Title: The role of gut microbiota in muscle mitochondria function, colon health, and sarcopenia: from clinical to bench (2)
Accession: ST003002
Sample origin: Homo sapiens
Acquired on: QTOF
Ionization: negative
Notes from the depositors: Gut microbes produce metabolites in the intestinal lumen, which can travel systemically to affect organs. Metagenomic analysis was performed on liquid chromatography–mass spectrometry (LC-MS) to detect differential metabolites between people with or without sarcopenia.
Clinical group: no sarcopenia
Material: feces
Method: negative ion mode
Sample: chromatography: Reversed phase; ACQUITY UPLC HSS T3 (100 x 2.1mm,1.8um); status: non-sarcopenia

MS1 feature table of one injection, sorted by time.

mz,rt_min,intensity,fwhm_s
490.240,5.83,6.0e2,5
525.212,5.84,4.9e2,3
485.219,5.85,5.3e2,4
243.160,5.85,3.8e2,37
241.145,5.85,3.7e2,13
520.909,5.86,3.2e2,3
197.930,5.86,3.1e2,4
514.283,5.87,7.7e2,2
166.866,5.88,4.2e2,25
470.275,5.88,4.0e2,2
270.974,5.88,3.3e2,3
484.272,5.88,3.2e2,2
209.903,5.88,2.8e2,3
515.295,5.89,4.0e2,3
520.326,5.89,4.1e2,2
218.876,5.89,3.0e2,6
401.087,5.90,4.0e2,2
222.830,5.91,4.1e2,13
158.847,5.91,3.2e2,13
143.991,5.93,3.7e2,3
329.233,5.94,1.1e3,3
403.248,5.94,5.5e2,3
224.826,5.94,3.7e2,25
119.037,5.94,3.3e2,10
257.761,5.94,2.7e2,3
520.909,5.94,2.6e2,2
197.930,5.96,3.7e2,7
179.841,5.98,4.0e2,22
254.948,5.98,3.7e2,20
569.328,5.98,2.8e2,3
201.802,5.99,9.0e2,69
301.201,5.99,6.0e2,3
168.914,5.99,3.6e2,8
125.874,5.99,3.5e2,17
311.998,5.99,2.7e2,7
210.949,5.99,9.1e2,18
715.389,5.99,4.8e2,2
316.135,5.99,3.1e2,10
218.006,5.99,3.0e2,10
181.938,5.99,2.7e2,8
699.339,6.00,5.1e2,3
363.941,6.00,3.4e2,20
349.167,6.01,4.3e2,6
981.015,6.01,3.3e2,24
162.808,6.02,3.3e2,4
352.085,6.03,3.5e2,3
551.320,6.04,5.7e2,2
193.816,6.04,4.9e2,68
182.930,6.04,3.6e2,8
206.975,6.04,3.1e2,12
197.904,6.04,9.4e2,19
222.831,6.05,5.2e2,36
217.850,6.05,4.0e2,17
173.013,6.06,4.1e2,24
253.827,6.06,3.6e2,19
211.947,6.07,1.0e3,16
448.305,6.07,4.1e2,2
590.304,6.07,3.9e2,23
269.136,6.07,3.7e2,13
245.895,6.08,8.6e2,17
393.276,6.08,3.6e2,6
258.819,6.09,4.9e2,27
561.316,6.09,4.3e2,2
255.159,6.09,3.4e2,12
172.882,6.09,3.1e2,5
272.112,6.09,3.0e2,6
220.846,6.09,5.9e2,21
218.877,6.09,5.1e2,8
211.000,6.09,3.1e2,3
467.300,6.10,4.3e2,4
311.998,6.10,3.5e2,4
177.845,6.11,4.3e2,21
197.930,6.11,2.8e2,3
201.025,6.12,6.1e2,62
178.834,6.12,5.9e2,21
143.991,6.12,3.4e2,11
241.144,6.12,3.3e2,27
281.247,6.12,3.1e2,12
287.222,6.13,4.8e2,2
315.050,6.14,3.5e2,13
421.059,6.15,8.8e2,5
229.144,6.16,3.3e2,3
916.507,6.17,6.2e2,2
103.977,6.17,3.8e2,9
544.198,6.17,3.4e2,4
571.217,6.18,8.8e2,3
503.267,6.18,8.1e2,4
565.268,6.18,5.2e2,3
589.189,6.18,4.0e2,3
136.891,6.18,3.9e2,4
550.185,6.18,3.8e2,3
521.271,6.18,3.8e2,3
541.223,6.18,3.0e2,3
566.124,6.18,2.8e2,2
595.419,6.19,5.7e2,4
555.239,6.19,5.6e2,3
313.034,6.19,2.9e2,5
589.301,6.21,9.4e2,37
493.223,6.21,3.0e2,3
129.092,6.22,4.4e2,4
316.135,6.22,3.7e2,6
177.845,6.22,3.2e2,7
556.219,6.22,2.8e2,3
158.847,6.23,3.0e2,5
159.046,6.23,2.8e2,2
249.015,6.24,4.9e2,3
173.013,6.24,3.5e2,7
206.975,6.24,2.7e2,4
359.077,6.25,5.6e2,7
110.984,6.25,3.0e2,10
299.008,6.25,2.9e2,4
941.472,6.26,6.3e2,4
224.826,6.26,4.1e2,39
168.914,6.26,3.1e2,2
141.128,6.27,9.2e2,30
179.841,6.27,3.8e2,6
363.942,6.27,3.5e2,15
218.006,6.27,3.1e2,6
253.827,6.27,2.9e2,7
256.822,6.28,4.8e2,56
715.389,6.28,4.7e2,2
257.175,6.29,5.1e2,50
199.902,6.29,4.1e2,4
270.975,6.29,2.6e2,3
551.303,6.30,4.1e2,8
255.159,6.30,3.8e2,17
468.258,6.31,8.5e2,3
427.178,6.32,9.9e2,4
119.037,6.32,2.8e2,3
281.248,6.32,2.6e2,4
566.226,6.34,4.2e2,2
271.191,6.34,2.9e2,6
103.977,6.34,3.5e2,4
553.225,6.34,3.2e2,2
487.265,6.35,9.6e2,5
568.102,6.35,9.6e2,3
463.221,6.35,8.9e2,5
525.212,6.35,7.4e2,5
501.251,6.35,7.4e2,4
833.515,6.35,7.2e2,2
563.252,6.35,3.6e2,3
136.891,6.35,3.5e2,9
570.340,6.36,6.9e2,3
241.793,6.36,4.4e2,9
415.215,6.37,4.7e2,2
941.503,6.38,5.3e2,3
983.990,6.38,3.8e2,122
487.340,6.38,3.8e2,3
101.002,6.38,3.2e2,19
176.837,6.39,7.2e2,45
553.318,6.39,5.2e2,6
220.846,6.39,4.5e2,39
258.819,6.40,4.3e2,31
167.144,6.41,6.2e2,2
217.850,6.42,3.9e2,39
439.224,6.43,9.2e2,3
587.285,6.44,4.3e2,5
317.149,6.44,3.7e2,4
203.832,6.44,5.1e2,40
364.939,6.44,3.2e2,6
177.845,6.45,4.4e2,11
179.841,6.47,3.6e2,13
981.016,6.47,3.4e2,10
218.006,6.48,3.5e2,23
194.928,6.48,8.6e2,41
114.934,6.48,3.5e2,2
103.977,6.48,2.9e2,3
378.100,6.49,9.0e2,5
191.858,6.49,2.8e2,5
329.233,6.50,4.0e2,5
253.826,6.50,3.5e2,8
553.333,6.51,6.0e2,3
299.005,6.51,3.1e2,4
270.974,6.54,3.4e2,10
206.975,6.55,3.7e2,2
283.152,6.55,3.5e2,6
255.159,6.55,3.2e2,6
385.132,6.56,7.9e2,6
281.248,6.57,3.7e2,23
326.013,6.58,2.7e2,5
470.275,6.59,8.1e2,3
197.930,6.60,3.9e2,8
200.138,6.60,3.2e2,4
553.319,6.61,3.8e2,4
182.929,6.62,3.5e2,19
200.905,6.62,3.3e2,10
397.204,6.63,8.2e2,4
369.173,6.63,3.3e2,5
189.861,6.63,3.3e2,9
364.939,6.63,3.2e2,4
634.888,6.64,3.1e2,4
299.006,6.65,2.7e2,9
173.013,6.66,4.5e2,30
499.917,6.66,2.9e2,7
253.827,6.66,2.7e2,12
138.019,6.67,2.9e2,3
119.037,6.67,2.6e2,3
520.326,6.68,6.2e2,3
497.347,6.68,8.8e2,3
473.303,6.68,5.9e2,3
255.159,6.68,2.8e2,5
176.985,6.68,2.3e2,3
553.334,6.69,8.1e2,3
393.276,6.70,5.2e2,41
166.865,6.70,3.9e2,38
437.053,6.71,4.3e2,8
110.984,6.71,3.5e2,30
211.000,6.73,4.6e2,50
219.798,6.73,3.4e2,4
177.845,6.73,2.4e2,6
257.176,6.73,3.5e2,9
417.321,6.74,1.1e3,36
222.831,6.74,5.0e2,16
101.002,6.74,3.3e2,6
216.956,6.74,2.8e2,5
375.184,6.75,4.5e2,4
247.892,6.75,2.9e2,9
256.821,6.76,3.6e2,9
283.152,6.76,3.3e2,8
189.861,6.76,3.1e2,10
199.902,6.77,4.8e2,27
200.138,6.77,4.2e2,9
258.819,6.78,3.4e2,6
191.858,6.78,3.3e2,8
768.862,6.78,3.2e2,4
492.331,6.78,6.6e2,3
194.956,6.78,4.5e2,37
240.924,6.78,3.3e2,13
498.287,6.79,5.4e2,3
538.318,6.79,4.1e2,3
116.972,6.80,2.7e2,4
182.929,6.81,4.1e2,6
176.984,6.81,2.4e2,4
520.908,6.82,4.1e2,52
119.947,6.83,6.4e2,30
143.991,6.83,3.3e2,5
567.300,6.83,4.7e2,3
260.946,6.84,3.2e2,3
227.129,6.85,6.0e2,4
551.303,6.87,9.1e2,10
503.266,6.87,5.0e2,5
572.115,6.88,8.5e2,4
509.309,6.88,6.0e2,4
566.108,6.88,4.2e2,3
609.433,6.88,4.0e2,4
797.555,6.88,3.2e2,2
527.228,6.88,1.1e3,5
835.531,6.88,9.8e2,3
811.533,6.88,8.4e2,2
505.248,6.88,8.3e2,4
916.507,6.88,8.1e2,3
571.216,6.88,6.3e2,5
552.125,6.88,5.2e2,4
444.140,6.88,5.1e2,2
145.865,6.88,4.3e2,125
521.271,6.89,8.9e2,4
418.244,6.89,7.4e2,3
115.921,6.89,6.0e2,3
554.122,6.89,5.9e2,4
589.188,6.89,5.6e2,4
135.895,6.89,3.8e2,4
369.174,6.90,1.0e3,4
451.305,6.90,6.4e2,4
555.238,6.90,3.4e2,4
922.524,6.90,2.6e2,2
479.301,6.92,4.9e2,3
489.281,6.93,8.3e2,6
243.790,6.93,3.5e2,11
429.258,6.93,3.1e2,4
378.101,6.94,6.5e2,9
223.839,6.94,3.8e2,9
448.305,6.95,5.1e2,3
256.821,6.95,2.4e2,4
194.927,6.96,5.9e2,8
220.845,6.96,3.2e2,5
191.858,6.96,2.5e2,3
201.834,6.97,5.3e2,9
199.902,6.97,4.9e2,4
393.276,6.97,4.0e2,5
258.819,6.97,3.4e2,4
218.005,6.97,3.3e2,4
100.927,6.97,2.9e2,5
194.956,6.98,3.6e2,6
768.861,6.98,3.0e2,7
143.108,6.98,9.5e2,6
253.049,6.98,8.9e2,4
355.118,6.98,5.1e2,2
417.321,6.99,8.0e2,33
224.827,6.99,3.7e2,7
216.955,6.99,3.0e2,4
437.123,7.00,5.3e2,2
203.832,7.00,4.2e2,4
281.247,7.00,3.2e2,7
189.861,7.01,3.0e2,6
364.938,7.01,3.0e2,14
545.315,7.02,3.8e2,4
155.144,7.02,1.1e3,22
613.299,7.02,8.6e2,4
687.272,7.02,2.9e2,2
981.014,7.02,2.4e2,9
652.296,7.03,8.8e2,5
676.292,7.03,5.3e2,3
689.283,7.03,5.1e2,2
653.288,7.03,4.3e2,6
671.290,7.04,4.2e2,3
317.149,7.05,3.0e2,8
315.253,7.06,6.9e2,3
473.287,7.07,9.9e2,4
555.222,7.07,5.0e2,3
799.569,7.07,3.9e2,2
487.272,7.07,8.7e2,4
805.557,7.07,7.4e2,2
511.234,7.07,6.1e2,3
556.120,7.07,4.8e2,3
539.243,7.07,4.5e2,3
193.816,7.07,4.1e2,20
197.962,7.07,2.8e2,10
573.194,7.08,5.8e2,3
607.456,7.08,4.8e2,3
549.273,7.08,4.6e2,3
552.248,7.08,4.1e2,3
634.888,7.10,2.8e2,5
427.304,7.12,4.0e2,3
189.861,7.13,4.0e2,6
224.826,7.13,3.6e2,22
222.830,7.15,5.0e2,29
689.283,7.16,7.1e2,4
671.290,7.16,4.9e2,3
625.276,7.16,4.5e2,3
691.242,7.16,3.7e2,2
545.312,7.16,3.4e2,2
652.296,7.17,1.1e3,4
356.170,7.17,7.7e2,3
676.292,7.17,6.2e2,3
653.289,7.17,5.3e2,7
692.255,7.17,5.2e2,3
135.895,7.17,4.4e2,10
221.153,7.17,3.1e2,2
768.861,7.17,3.1e2,18
155.865,7.17,9.1e2,6
100.926,7.18,4.2e2,9
283.061,7.19,7.7e2,3
143.991,7.19,3.9e2,27
223.840,7.19,3.8e2,20
267.123,7.20,7.0e2,3
556.329,7.20,6.4e2,4
203.832,7.20,3.8e2,16
493.315,7.20,3.4e2,2
537.322,7.20,3.1e2,2
487.341,7.22,7.5e2,3
393.277,7.22,3.9e2,11
191.858,7.22,3.0e2,3
529.867,7.23,3.0e2,11
425.245,7.24,9.0e2,3
550.109,7.24,4.9e2,2
269.045,7.24,4.7e2,27
399.220,7.25,8.3e2,4
471.271,7.25,4.7e2,2
554.346,7.25,4.0e2,2
214.152,7.25,2.8e2,3
258.819,7.25,2.6e2,5
197.962,7.26,2.7e2,3
216.168,7.27,7.6e2,21
194.956,7.27,4.1e2,22
173.013,7.27,3.6e2,30
192.958,7.28,9.3e2,34
101.002,7.29,3.9e2,20
955.968,7.30,4.8e2,427
311.222,7.31,6.8e2,5
556.329,7.33,6.8e2,4
554.346,7.34,7.7e2,3
247.893,7.34,4.3e2,10
218.007,7.34,3.6e2,6
297.167,7.35,3.0e2,13
198.907,7.36,7.8e2,47
313.238,7.37,8.0e2,3
425.245,7.37,8.0e2,4
270.974,7.37,4.4e2,53
449.289,7.37,3.7e2,2
393.276,7.37,3.1e2,3
161.914,7.38,3.7e2,12
770.862,7.38,3.1e2,5
537.288,7.39,3.7e2,2
197.930,7.39,3.4e2,9
529.866,7.39,3.3e2,5
191.858,7.41,3.4e2,12
240.923,7.41,3.0e2,2
189.860,7.42,3.6e2,10
216.956,7.42,2.9e2,5
199.902,7.43,6.5e2,16
315.253,7.43,5.0e2,2
473.287,7.47,1.0e3,3
539.244,7.47,5.6e2,3
805.557,7.48,7.6e2,2
556.119,7.48,4.5e2,2
555.221,7.48,3.9e2,2
197.962,7.48,3.9e2,2
511.232,7.48,3.8e2,3
449.242,7.49,8.3e2,5
487.272,7.49,7.6e2,4
